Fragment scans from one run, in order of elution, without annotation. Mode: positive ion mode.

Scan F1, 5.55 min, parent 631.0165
peak 631.013 100
peak 629.019 24
peak 629.344 24
peak 133.085 20
peak 622.017 18
peak 628.683 16
peak 159.088 15
peak 177.109 14
peak 129.106 13
peak 166.095 13
peak 110.071 11
peak 349.181 10
peak 350.216 9
peak 229.110 9
peak 167.092 9
peak 200.104 8
peak 340.974 8
peak 419.221 8
peak 612.340 8
peak 521.532 8
peak 601.675 7
peak 602.329 7
peak 321.116 7
peak 370.448 7
peak 194.074 7
peak 237.130 7
peak 157.084 7
peak 259.056 7

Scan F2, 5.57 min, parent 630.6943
peak 628.677 100
peak 133.085 98
peak 629.010 82
peak 144.072 67
peak 177.112 57
peak 146.093 51
peak 166.090 46
peak 102.065 45
peak 120.079 42
peak 251.144 42
peak 178.127 41
peak 476.272 40
peak 569.330 39
peak 309.190 39
peak 156.078 35
peak 159.093 32
peak 405.176 32
peak 622.412 32
peak 562.220 32
peak 430.940 31
peak 129.102 30
peak 525.024 30
peak 503.291 30
peak 622.033 30
peak 209.142 30
peak 347.170 30
peak 504.810 30
peak 528.989 30

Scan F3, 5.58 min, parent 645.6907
peak 645.691 100
peak 644.016 63
peak 643.348 33
peak 643.688 24
peak 129.099 17
peak 133.085 16
peak 144.076 15
peak 166.082 14
peak 177.108 10
peak 592.682 9
peak 340.208 9
peak 282.951 9
peak 640.314 9
peak 156.942 9
peak 558.832 9
peak 226.145 9
peak 627.004 9
peak 463.387 9
peak 534.533 9
peak 446.883 8
peak 303.970 8
peak 155.097 8
peak 529.947 8
peak 217.135 8
peak 222.147 8
peak 249.164 8
peak 372.692 8
peak 465.342 8

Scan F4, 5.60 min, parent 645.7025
peak 644.007 100
peak 133.083 66
peak 166.089 60
peak 146.091 58
peak 102.065 56
peak 177.112 54
peak 643.359 41
peak 144.074 38
peak 124.080 37
peak 155.097 37
peak 221.136 34
peak 643.681 32
peak 170.991 31
peak 569.323 30
peak 570.313 25
peak 470.180 24
peak 188.100 23
peak 282.182 23
peak 199.091 22
peak 452.874 22
peak 454.884 21
peak 572.297 21
peak 210.117 21
peak 205.067 21
peak 529.370 21
peak 543.767 21
peak 129.098 20
peak 622.032 20

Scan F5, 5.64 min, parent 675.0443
peak 675.042 100
peak 673.040 57
peak 177.112 46
peak 110.070 39
peak 140.036 35
peak 136.076 32
peak 243.126 32
peak 144.075 31
peak 672.703 29
peak 673.373 27
peak 129.099 26
peak 374.940 22
peak 146.094 22
peak 232.134 21
peak 208.130 20
peak 450.657 20
peak 303.121 19
peak 133.085 19
peak 352.693 19
peak 190.113 19
peak 593.152 19
peak 324.217 19
peak 384.913 19
peak 473.540 19
peak 573.246 19
peak 361.178 18
peak 438.852 18
peak 516.794 18

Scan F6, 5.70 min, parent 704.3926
peak 704.392 100
peak 644.006 60
peak 129.104 32
peak 177.111 28
peak 215.140 27
peak 371.198 25
peak 702.049 25
peak 245.130 24
peak 260.107 21
peak 699.382 21
peak 104.054 20
peak 173.119 20
peak 214.118 20
peak 526.313 19
peak 622.040 19
peak 217.078 18
peak 245.101 18
peak 158.094 17
peak 373.193 17
peak 383.151 17
peak 426.265 17
peak 106.047 16
peak 133.083 16
peak 226.159 16
peak 238.119 16
peak 351.946 15
peak 652.433 15
peak 168.120 15

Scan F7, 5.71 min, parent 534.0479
peak 133.085 100
peak 177.115 60
peak 144.079 49
peak 532.535 40
peak 124.081 36
peak 532.293 34
peak 102.067 27
peak 131.060 27
peak 166.088 25
peak 146.089 24
peak 199.092 23
peak 139.054 22
peak 534.041 21
peak 207.055 19
peak 174.070 19
peak 284.138 18
peak 152.063 17
peak 481.254 17
peak 233.065 17
peak 375.216 17
peak 114.048 17
peak 134.030 16
peak 175.102 16
peak 417.899 16
peak 511.590 16
peak 212.135 15
peak 232.132 15
peak 484.955 15

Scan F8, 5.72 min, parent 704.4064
peak 129.101 100
peak 136.074 71
peak 187.144 64
peak 260.102 62
peak 644.011 53
peak 702.400 48
peak 315.163 42
peak 702.707 42
peak 645.001 40
peak 216.091 40
peak 185.094 39
peak 189.089 38
peak 468.257 38
peak 487.276 38
peak 254.166 37
peak 427.996 36
peak 454.294 36
peak 488.028 36
peak 702.365 35
peak 343.151 34
peak 375.200 34
peak 481.257 34
peak 668.904 34
peak 239.141 33
peak 325.146 33
peak 209.091 33
peak 469.206 33
peak 693.081 33

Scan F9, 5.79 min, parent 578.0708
peak 578.070 100
peak 576.566 79
peak 177.111 47
peak 576.318 47
peak 221.137 43
peak 166.089 39
peak 235.790 36
peak 233.065 35
peak 144.077 34
peak 133.086 29
peak 124.075 29
peak 222.138 29
peak 188.104 27
peak 523.278 26
peak 558.807 26
peak 190.116 26
peak 567.300 25
peak 199.093 25
peak 351.196 25
peak 497.242 24
peak 129.100 23
peak 569.313 23
peak 336.169 22
peak 557.211 21
peak 131.056 21
peak 527.028 21
peak 456.026 20
peak 565.334 20

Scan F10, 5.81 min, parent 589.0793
peak 589.075 100
peak 133.085 96
peak 144.076 52
peak 177.115 50
peak 587.319 46
peak 587.565 38
peak 188.107 34
peak 481.255 31
peak 166.087 30
peak 152.059 29
peak 210.115 27
peak 102.066 26
peak 232.130 26
peak 145.013 25
peak 551.308 23
peak 217.109 22
peak 525.281 21
peak 112.086 19
peak 137.049 19
peak 541.245 19
peak 221.138 18
peak 331.174 18
peak 463.238 18
peak 138.031 17

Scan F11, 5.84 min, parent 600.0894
peak 133.086 100
peak 600.086 73
peak 598.577 56
peak 144.078 44
peak 146.092 41
peak 188.100 36
peak 124.081 34
peak 233.073 32
peak 137.060 30
peak 287.149 29
peak 161.063 28
peak 557.299 27
peak 166.090 26
peak 441.235 26
peak 174.070 24
peak 393.202 24
peak 232.131 23
peak 569.322 23
peak 177.113 22
peak 303.148 21
peak 131.060 21
peak 375.202 20
peak 567.304 20
peak 349.171 20
peak 277.092 19
peak 309.197 18

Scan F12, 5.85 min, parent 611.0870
peak 177.111 100
peak 144.074 93
peak 611.086 80
peak 133.085 64
peak 124.082 58
peak 609.338 58
peak 175.083 51
peak 166.090 42
peak 152.065 35
peak 188.102 33
peak 210.118 32
peak 393.203 32
peak 139.032 30
peak 332.839 28
peak 284.132 27
peak 189.044 27
peak 350.189 27
peak 277.093 26
peak 585.278 26
peak 375.205 24
peak 481.257 23
peak 199.094 23
peak 429.347 22
peak 570.300 22
peak 136.076 22
peak 235.793 22

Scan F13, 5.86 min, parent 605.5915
peak 133.085 100
peak 144.077 50
peak 177.114 47
peak 124.078 45
peak 102.068 43
peak 188.100 41
peak 166.088 36
peak 210.118 32
peak 221.115 31
peak 146.095 31
peak 481.249 29
peak 163.036 28
peak 122.062 28
peak 560.070 27
peak 236.117 27
peak 196.083 25
peak 155.097 25
peak 305.154 24
peak 161.048 23
peak 168.100 22
peak 589.355 21
peak 482.219 20
peak 175.080 20
peak 233.069 20
peak 419.218 19
peak 393.210 19
peak 525.292 19
peak 165.082 18

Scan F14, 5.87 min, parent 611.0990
peak 177.111 100
peak 133.086 76
peak 102.068 68
peak 188.099 65
peak 144.077 61
peak 611.092 58
peak 155.097 52
peak 124.080 39
peak 131.062 36
peak 166.087 35
peak 609.591 31
peak 146.094 29
peak 393.212 29
peak 210.112 29
peak 152.058 26
peak 609.325 26
peak 481.268 25
peak 233.075 23
peak 181.096 21
peak 365.158 21
peak 583.815 21
peak 489.784 20
peak 391.184 20
peak 495.482 20
peak 175.093 19

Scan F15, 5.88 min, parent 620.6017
peak 540.004 100
peak 477.989 46
peak 558.015 45
peak 475.993 29
peak 413.975 25
peak 393.970 24
peak 455.986 21
peak 133.084 20
peak 415.972 20
peak 541.008 19
peak 331.952 16
peak 177.112 13
peak 620.595 10
peak 144.077 10
peak 457.982 9
peak 290.924 9
peak 188.101 9
peak 351.959 9
peak 269.931 8
peak 289.947 8
peak 166.088 8
peak 559.016 7
peak 174.072 7
peak 333.951 7
peak 373.964 7
peak 129.105 7
peak 125.989 7
peak 274.934 7

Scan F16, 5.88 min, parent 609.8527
peak 133.086 100
peak 177.112 82
peak 102.068 69
peak 124.081 61
peak 146.095 53
peak 166.089 49
peak 188.099 40
peak 155.096 39
peak 221.138 38
peak 144.078 36
peak 232.134 29
peak 175.092 27
peak 393.214 26
peak 129.098 24
peak 435.228 24
peak 210.115 24
peak 581.025 22
peak 481.253 21
peak 284.138 20
peak 293.149 20
peak 444.263 20
peak 218.092 19
peak 111.074 19
peak 415.002 19
peak 485.889 19
peak 152.056 18
peak 146.135 18

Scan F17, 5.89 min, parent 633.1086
peak 633.101 100
peak 166.089 62
peak 177.112 61
peak 133.085 58
peak 144.076 43
peak 188.102 42
peak 631.341 36
peak 631.596 29
peak 210.113 27
peak 124.080 24
peak 102.067 23
peak 131.058 22
peak 175.084 20
peak 221.136 20
peak 146.093 20
peak 207.782 19
peak 481.256 19
peak 190.120 18
peak 139.030 18
peak 120.079 17
peak 233.071 16
peak 196.086 15
peak 206.068 15
peak 239.139 14
peak 507.273 14

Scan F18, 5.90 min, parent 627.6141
peak 133.085 100
peak 146.092 57
peak 177.109 55
peak 144.075 55
peak 188.100 53
peak 166.089 53
peak 221.139 43
peak 232.130 35
peak 152.055 33
peak 124.078 29
peak 102.066 26
peak 613.348 26
peak 155.097 24
peak 175.087 22
peak 210.114 21
peak 199.089 21
peak 219.122 20
peak 624.028 18
peak 437.228 18
peak 375.192 18
peak 349.188 17
peak 611.065 17
peak 131.066 17
peak 233.072 16
peak 525.283 15
peak 174.070 14
peak 481.261 14
peak 181.080 14

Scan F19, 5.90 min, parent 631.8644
peak 133.084 100
peak 177.112 83
peak 124.080 60
peak 166.089 53
peak 102.066 46
peak 144.076 36
peak 146.094 35
peak 174.069 27
peak 481.249 26
peak 110.072 22
peak 240.110 21
peak 210.116 19
peak 515.275 19
peak 221.131 18
peak 371.230 18
peak 179.096 18
peak 207.783 16
peak 620.830 16
peak 233.066 15
peak 125.081 13

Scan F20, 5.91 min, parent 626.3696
peak 623.028 100
peak 624.031 29
peak 133.087 25
peak 144.076 23
peak 177.111 22
peak 541.008 21
peak 124.079 16
peak 622.025 15
peak 102.067 14
peak 221.132 12
peak 155.096 11
peak 168.104 10
peak 611.095 10
peak 476.993 10
peak 146.065 10
peak 172.107 10
peak 178.112 10
peak 525.294 10
peak 603.326 10
peak 233.077 10
peak 131.059 9
peak 154.056 9
peak 196.095 9
peak 166.086 8
peak 165.898 8
peak 265.160 8
peak 391.188 8
peak 286.148 7

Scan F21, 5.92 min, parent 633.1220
peak 133.086 100
peak 102.067 65
peak 177.110 59
peak 124.079 42
peak 155.098 28
peak 166.089 27
peak 146.091 27
peak 221.135 22
peak 188.104 17
peak 178.115 14
peak 144.077 13
peak 350.186 12
peak 111.076 12
peak 182.056 12
peak 482.258 10
peak 631.604 10
peak 115.078 10
peak 441.250 10
peak 168.112 10
peak 159.089 10
peak 628.845 9
peak 349.180 9
peak 515.270 8
peak 611.337 8
peak 175.091 8
peak 137.068 8

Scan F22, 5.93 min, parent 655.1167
peak 655.115 100
peak 133.085 74
peak 177.110 70
peak 144.075 48
peak 166.089 47
peak 188.100 28
peak 124.080 28
peak 102.067 20
peak 146.094 16
peak 569.307 15
peak 190.121 14
peak 210.120 14
peak 175.088 13
peak 178.117 13
peak 131.075 13
peak 168.103 12
peak 437.234 12
peak 196.084 11
peak 157.084 10
peak 254.138 10
peak 110.070 10
peak 221.138 10
peak 653.357 9
peak 155.097 9
peak 652.340 9
peak 393.203 9

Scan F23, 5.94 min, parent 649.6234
peak 133.085 100
peak 166.089 100
peak 177.111 94
peak 144.077 81
peak 124.078 49
peak 188.103 46
peak 221.140 41
peak 136.074 40
peak 481.260 34
peak 525.289 32
peak 146.092 31
peak 209.101 31
peak 110.070 31
peak 131.068 29
peak 102.067 29
peak 155.100 27
peak 232.129 22
peak 196.087 21
peak 168.103 21
peak 181.103 20
peak 349.183 20
peak 331.165 19
peak 322.132 19
peak 437.229 19
peak 254.141 18
peak 181.080 18
peak 135.087 18
peak 286.128 18

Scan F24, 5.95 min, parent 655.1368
peak 133.086 100
peak 146.093 67
peak 177.110 58
peak 102.068 45
peak 124.080 30
peak 166.089 24
peak 221.138 24
peak 653.609 21
peak 155.098 17
peak 144.075 17
peak 188.102 14
peak 131.068 13
peak 134.088 13
peak 174.073 13
peak 199.126 12
peak 233.068 11
peak 210.113 10
peak 391.196 9
peak 168.110 9
peak 243.127 9
peak 139.047 8
peak 196.085 8
peak 435.215 8
peak 152.057 8
peak 178.113 8
peak 262.118 8
peak 189.040 8
peak 284.140 8

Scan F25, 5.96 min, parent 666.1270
peak 133.085 100
peak 666.120 69
peak 177.111 43
peak 124.079 41
peak 166.089 29
peak 102.068 27
peak 155.097 25
peak 146.092 24
peak 622.021 19
peak 144.077 18
peak 188.101 16
peak 210.115 15
peak 168.108 15
peak 664.615 15
peak 221.135 14
peak 232.127 13
peak 657.375 13
peak 265.166 10
peak 174.071 9
peak 613.336 9
peak 137.064 9
peak 129.102 9
peak 148.039 8
peak 664.364 8
peak 567.309 8
peak 178.111 8
peak 481.264 8
peak 175.093 8

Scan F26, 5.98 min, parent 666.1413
peak 133.085 100
peak 102.068 63
peak 177.111 59
peak 124.080 54
peak 155.098 29
peak 664.611 29
peak 144.076 28
peak 188.099 27
peak 178.114 23
peak 622.021 23
peak 232.127 23
peak 146.092 22
peak 168.103 22
peak 166.087 19
peak 254.142 18
peak 199.129 18
peak 131.059 17
peak 134.089 17
peak 210.117 16
peak 664.376 16
peak 175.096 13
peak 657.369 12
peak 221.137 12
peak 228.131 10
peak 277.093 9
peak 120.079 9
peak 663.896 9
peak 219.120 9

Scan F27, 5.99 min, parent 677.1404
peak 133.086 100
peak 177.112 69
peak 124.080 61
peak 102.068 54
peak 144.076 49
peak 146.094 39
peak 166.089 27
peak 188.100 23
peak 155.099 22
peak 210.118 20
peak 221.138 16
peak 131.067 16
peak 168.103 16
peak 137.064 14
peak 129.100 13
peak 175.098 11
peak 159.100 11
peak 657.357 10
peak 149.082 10
peak 569.313 9
peak 622.027 9
peak 647.319 9
peak 190.115 9
peak 196.082 9
peak 571.294 9
peak 189.110 9
peak 146.066 8

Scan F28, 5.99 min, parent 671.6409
peak 133.085 100
peak 177.111 73
peak 144.077 47
peak 188.105 45
peak 166.088 40
peak 221.136 38
peak 168.105 33
peak 155.097 30
peak 254.145 26
peak 102.066 25
peak 146.091 24
peak 131.071 24
peak 124.081 21
peak 265.165 21
peak 481.277 20
peak 347.166 19
peak 201.112 17
peak 145.018 16
peak 654.881 15
peak 182.056 15
peak 210.113 15
peak 393.203 15
peak 655.350 14
peak 657.374 14
peak 199.119 14
peak 376.205 14
peak 525.279 14
peak 243.118 13

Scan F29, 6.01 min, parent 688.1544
peak 133.086 100
peak 177.111 73
peak 102.067 52
peak 124.080 36
peak 144.076 29
peak 155.099 29
peak 146.093 25
peak 188.101 23
peak 166.089 23
peak 221.135 16
peak 232.127 16
peak 686.625 15
peak 134.090 12
peak 178.117 11
peak 199.126 11
peak 686.384 11
peak 265.165 10
peak 298.165 10
peak 190.118 10
peak 437.239 9
peak 657.361 9
peak 239.150 9
peak 168.104 8
peak 210.116 8
peak 117.089 8
peak 595.319 7
peak 137.062 7
peak 120.047 7

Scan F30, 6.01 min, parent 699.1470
peak 133.086 100
peak 699.138 81
peak 177.111 78
peak 166.088 46
peak 102.067 42
peak 124.080 41
peak 144.078 27
peak 188.101 24
peak 146.093 23
peak 232.128 23
peak 168.108 20
peak 221.136 20
peak 697.387 19
peak 210.117 16
peak 697.635 15
peak 155.095 15
peak 134.089 14
peak 199.093 13
peak 131.059 13
peak 419.217 11
peak 175.094 11
peak 190.118 10
peak 697.116 10
peak 240.107 10
peak 117.093 9
peak 174.072 9
peak 375.200 9
peak 613.346 8

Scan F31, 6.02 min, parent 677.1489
peak 133.086 100
peak 102.067 67
peak 177.111 61
peak 144.074 49
peak 146.092 36
peak 155.096 29
peak 166.086 26
peak 124.080 24
peak 188.103 23
peak 168.104 21
peak 134.090 21
peak 174.074 20
peak 675.370 19
peak 258.138 14
peak 221.134 14
peak 675.608 14
peak 210.110 13
peak 236.127 13
peak 129.102 12
peak 243.146 12
peak 507.268 12
peak 164.100 11
peak 566.277 11
peak 178.111 11
peak 175.094 10
peak 195.057 10
peak 247.152 10
peak 135.093 10

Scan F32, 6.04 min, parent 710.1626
peak 133.086 100
peak 177.111 43
peak 102.068 31
peak 146.093 29
peak 124.080 28
peak 144.077 19
peak 166.089 17
peak 221.137 16
peak 155.099 11
peak 188.102 10
peak 708.642 9
peak 134.088 8
peak 175.095 8
peak 193.111 7
peak 146.067 7
peak 152.058 7
peak 190.117 7
peak 168.104 6
peak 113.061 6
peak 331.170 6
peak 254.140 6
peak 265.169 6
peak 117.090 6
peak 305.159 6
peak 199.095 6
peak 129.102 5
peak 178.111 5
peak 419.221 5

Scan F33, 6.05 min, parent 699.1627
peak 133.086 100
peak 177.112 69
peak 102.067 45
peak 146.093 34
peak 144.074 33
peak 166.090 30
peak 124.080 25
peak 155.098 24
peak 221.139 19
peak 188.102 16
peak 175.090 14
peak 147.041 12
peak 218.101 11
peak 210.117 11
peak 595.320 10
peak 551.306 9
peak 525.287 9
peak 134.087 9
peak 697.374 9
peak 131.061 9
peak 405.214 9
peak 192.092 9
peak 199.126 8
peak 657.368 8
peak 168.107 8
peak 135.096 8
peak 227.100 8
peak 113.059 8

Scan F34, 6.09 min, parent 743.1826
peak 133.085 100
peak 177.111 65
peak 144.075 42
peak 102.066 40
peak 124.080 31
peak 166.090 29
peak 146.094 26
peak 188.101 25
peak 155.097 22
peak 221.137 18
peak 210.115 16
peak 134.087 13
peak 168.107 13
peak 741.406 13
peak 175.091 12
peak 265.166 11
peak 232.122 11
peak 159.096 11
peak 741.663 10
peak 152.058 10
peak 331.169 10
peak 254.146 10
peak 199.125 9
peak 283.173 9
peak 131.064 9
peak 235.792 9
peak 115.073 8
peak 130.048 8

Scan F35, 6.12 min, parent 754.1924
peak 133.085 100
peak 177.111 63
peak 102.067 37
peak 144.076 31
peak 124.080 30
peak 146.092 26
peak 155.098 25
peak 752.668 21
peak 210.115 19
peak 221.136 16
peak 254.140 16
peak 166.087 15
peak 188.101 14
peak 134.089 10
peak 136.072 9
peak 190.117 9
peak 113.060 8
peak 196.083 8
peak 174.067 8
peak 168.106 7
peak 331.170 7
peak 219.123 7
peak 111.078 7
peak 152.060 7
peak 235.791 6
peak 199.119 6
peak 232.128 6
peak 175.090 6

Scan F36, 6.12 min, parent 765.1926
peak 133.085 100
peak 177.111 70
peak 146.093 44
peak 166.089 31
peak 102.068 28
peak 144.076 25
peak 188.102 25
peak 124.080 23
peak 168.104 20
peak 210.114 18
peak 155.098 15
peak 254.141 15
peak 117.092 12
peak 232.126 12
peak 763.674 12
peak 175.095 10
peak 178.115 10
peak 221.137 10
peak 131.066 10
peak 349.188 10
peak 174.076 9
peak 111.071 9
peak 763.428 9
peak 218.097 9
peak 190.118 8
peak 113.061 7
peak 120.078 7
peak 159.101 7

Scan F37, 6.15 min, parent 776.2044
peak 133.085 100
peak 177.112 58
peak 102.067 40
peak 124.080 33
peak 144.076 32
peak 166.087 29
peak 146.093 29
peak 155.097 24
peak 774.691 21
peak 221.135 17
peak 188.104 17
peak 254.142 16
peak 131.058 16
peak 774.424 15
peak 168.104 15
peak 113.056 11
peak 210.114 11
peak 117.090 11
peak 131.073 11
peak 89.061 10
peak 232.129 9
peak 137.062 9
peak 746.426 8
peak 745.424 8
peak 733.406 7
peak 160.044 7
peak 701.388 7
peak 122.063 7

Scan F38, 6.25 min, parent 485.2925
peak 177.112 100
peak 133.085 86
peak 174.070 85
peak 102.067 67
peak 196.083 61
peak 189.041 60
peak 144.075 58
peak 131.059 56
peak 124.078 54
peak 207.013 52
peak 233.069 47
peak 152.061 43
peak 251.079 43
peak 277.093 43
peak 284.134 41
peak 218.101 41
peak 137.064 37
peak 481.261 35
peak 139.028 33
peak 139.048 32
peak 315.159 32
peak 175.084 31
peak 205.069 31
peak 447.240 30
peak 161.066 29
peak 285.135 29
peak 359.187 28
peak 126.044 27

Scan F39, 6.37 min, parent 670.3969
peak 133.085 100
peak 177.111 80
peak 124.080 51
peak 144.076 48
peak 146.092 43
peak 166.088 36
peak 102.067 33
peak 221.135 26
peak 210.117 25
peak 188.102 24
peak 168.105 23
peak 232.127 17
peak 254.143 16
peak 657.371 16
peak 155.097 14
peak 196.084 14
peak 481.260 12
peak 113.062 10
peak 243.118 10
peak 613.336 10
peak 569.310 10
peak 331.171 10
peak 265.161 9
peak 349.187 9
peak 139.032 9
peak 463.251 8
peak 174.070 8
peak 284.137 8

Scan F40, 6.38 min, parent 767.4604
peak 133.086 100
peak 177.110 89
peak 166.089 89
peak 144.075 81
peak 124.079 67
peak 146.093 47
peak 155.096 45
peak 188.102 38
peak 102.068 33
peak 190.118 27
peak 235.791 26
peak 221.139 24
peak 113.058 22
peak 210.116 22
peak 757.419 21
peak 746.421 21
peak 129.104 20
peak 196.084 19
peak 247.978 19
peak 236.121 19
peak 265.141 19
peak 174.069 19
peak 419.220 18
peak 563.982 18
peak 163.028 18
peak 294.828 18
peak 182.052 17
peak 199.095 17

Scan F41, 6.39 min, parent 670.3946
peak 133.085 100
peak 177.111 54
peak 124.080 41
peak 144.075 35
peak 102.067 34
peak 166.089 32
peak 188.102 26
peak 221.136 23
peak 146.093 21
peak 210.113 14
peak 168.105 12
peak 155.097 12
peak 152.058 12
peak 232.125 11
peak 199.093 11
peak 131.066 11
peak 233.069 10
peak 254.141 10
peak 305.152 9
peak 481.262 9
peak 437.234 8
peak 262.122 8
peak 463.253 8
peak 657.360 7
peak 189.041 7
peak 190.118 7
peak 137.059 7
peak 265.162 7

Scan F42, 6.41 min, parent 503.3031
peak 196.085 100
peak 133.086 62
peak 102.067 48
peak 177.113 47
peak 233.070 43
peak 144.077 36
peak 152.056 34
peak 166.087 30
peak 277.092 29
peak 174.072 28
peak 131.058 27
peak 175.087 26
peak 262.126 25
peak 240.111 25
peak 160.043 21
peak 331.181 21
peak 182.064 21
peak 146.070 20
peak 146.093 20
peak 463.249 19
peak 251.080 19
peak 139.031 18
peak 179.082 18
peak 168.103 17
peak 148.039 16
peak 218.100 16
peak 236.089 16
peak 437.234 16

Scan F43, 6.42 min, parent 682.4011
peak 133.086 100
peak 177.111 80
peak 102.067 63
peak 144.077 55
peak 124.080 40
peak 166.089 37
peak 188.102 36
peak 146.093 26
peak 221.137 25
peak 210.114 22
peak 254.140 16
peak 155.098 15
peak 437.236 14
peak 679.552 14
peak 233.067 13
peak 168.107 13
peak 174.072 13
peak 232.131 12
peak 680.385 12
peak 679.367 12
peak 146.070 12
peak 679.038 11
peak 679.705 11
peak 117.090 11
peak 240.108 11
peak 178.115 11
peak 196.086 10
peak 265.146 10

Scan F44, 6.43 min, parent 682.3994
peak 133.085 100
peak 177.112 63
peak 124.080 43
peak 146.094 39
peak 166.088 36
peak 144.076 36
peak 102.067 34
peak 221.137 25
peak 188.101 25
peak 210.115 23
peak 168.105 21
peak 155.097 20
peak 679.218 18
peak 622.030 17
peak 284.131 15
peak 254.141 14
peak 111.042 14
peak 113.059 13
peak 232.129 13
peak 679.378 13
peak 175.090 12
peak 233.069 12
peak 463.242 11
peak 134.089 11
peak 613.333 10
peak 679.040 10
peak 245.136 10
peak 393.211 10

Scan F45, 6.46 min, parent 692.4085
peak 133.086 100
peak 144.076 94
peak 177.112 70
peak 124.080 66
peak 146.094 43
peak 102.066 39
peak 166.088 38
peak 168.103 36
peak 254.140 30
peak 221.137 25
peak 188.102 24
peak 657.370 23
peak 437.237 23
peak 232.128 22
peak 210.116 21
peak 175.084 20
peak 131.057 18
peak 639.364 18
peak 481.268 16
peak 233.065 16
peak 262.117 16
peak 277.091 15
peak 134.088 14
peak 199.095 13
peak 265.156 13
peak 670.380 13
peak 190.118 13
peak 419.229 13

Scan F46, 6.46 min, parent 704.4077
peak 144.077 100
peak 177.111 99
peak 133.086 94
peak 124.081 83
peak 166.090 67
peak 221.137 45
peak 701.398 38
peak 188.102 38
peak 644.013 35
peak 131.071 31
peak 481.263 26
peak 168.105 26
peak 102.066 26
peak 199.108 23
peak 232.128 20
peak 672.704 20
peak 701.569 20
peak 199.090 19
peak 146.065 19
peak 622.026 19
peak 701.041 19
peak 140.031 18
peak 146.091 18
peak 525.281 18
peak 196.085 18
peak 174.073 18
peak 628.595 18
peak 702.382 18

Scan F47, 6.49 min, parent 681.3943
peak 133.085 100
peak 102.068 65
peak 177.111 61
peak 622.026 53
peak 144.076 53
peak 124.081 52
peak 210.118 50
peak 146.093 47
peak 232.128 47
peak 166.090 30
peak 657.351 26
peak 117.090 25
peak 168.107 24
peak 235.790 22
peak 679.372 22
peak 131.058 22
peak 183.056 21
peak 137.062 20
peak 192.099 19
peak 481.272 19
peak 679.049 19
peak 167.094 19
peak 306.146 19
peak 174.072 18
peak 678.366 18
peak 569.305 18
peak 243.122 17
peak 254.145 17

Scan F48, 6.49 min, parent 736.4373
peak 133.085 100
peak 177.111 83
peak 124.080 51
peak 166.093 46
peak 175.087 38
peak 102.067 33
peak 146.092 27
peak 569.310 25
peak 192.097 24
peak 221.141 23
peak 168.108 20
peak 199.095 20
peak 232.135 19
peak 538.595 18
peak 405.205 17
peak 722.807 17
peak 144.077 15
peak 613.338 14
peak 641.015 14
peak 716.235 14
peak 401.184 14
peak 131.065 13
peak 309.159 13
peak 611.301 13
peak 292.301 13
peak 487.289 13
peak 455.865 13
peak 627.333 13

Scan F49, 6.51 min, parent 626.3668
peak 623.027 100
peak 133.086 89
peak 102.067 54
peak 144.076 50
peak 177.112 39
peak 124.080 35
peak 624.032 32
peak 188.102 29
peak 541.008 23
peak 613.339 22
peak 166.088 22
peak 221.137 21
peak 210.113 20
peak 146.092 17
peak 139.029 16
peak 199.126 15
peak 481.263 15
peak 152.059 14
peak 233.068 14
peak 513.294 13
peak 491.260 13
peak 353.943 12
peak 559.014 12
peak 131.060 11
peak 155.099 11
peak 189.042 11
peak 608.656 11
peak 277.099 11

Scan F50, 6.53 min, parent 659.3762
peak 133.086 100
peak 177.111 73
peak 124.080 56
peak 102.066 51
peak 144.074 47
peak 166.088 36
peak 188.102 33
peak 232.128 23
peak 137.049 22
peak 221.131 22
peak 481.264 22
peak 210.113 21
peak 613.363 21
peak 648.365 20
peak 569.309 20
peak 131.073 19
peak 567.297 18
peak 490.586 18
peak 146.092 17
peak 175.089 17
peak 207.057 17
peak 189.043 17
peak 233.068 17
peak 174.070 16
peak 622.034 16
peak 138.032 16
peak 199.095 16
peak 254.140 16

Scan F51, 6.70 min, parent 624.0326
peak 622.029 100
peak 540.005 15
peak 558.016 6
peak 477.989 6
peak 475.995 4
peak 393.971 3
peak 413.978 3
peak 455.986 3
peak 415.971 2
peak 624.032 2
peak 541.004 2
peak 269.936 2
peak 124.079 1
peak 311.943 1
peak 289.943 1
peak 291.939 1
peak 457.980 1
peak 133.087 1
peak 373.961 1
peak 290.929 1
peak 353.959 1
peak 287.946 1
peak 351.960 1
peak 352.946 1
peak 331.955 1
peak 478.994 1
peak 265.944 1
peak 292.924 1

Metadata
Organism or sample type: Homo sapiens
Instrument: maXis
Preparation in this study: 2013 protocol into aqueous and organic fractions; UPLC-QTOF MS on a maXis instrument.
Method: aqueous extract, maXis
Material: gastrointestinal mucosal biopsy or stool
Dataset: Human dataset
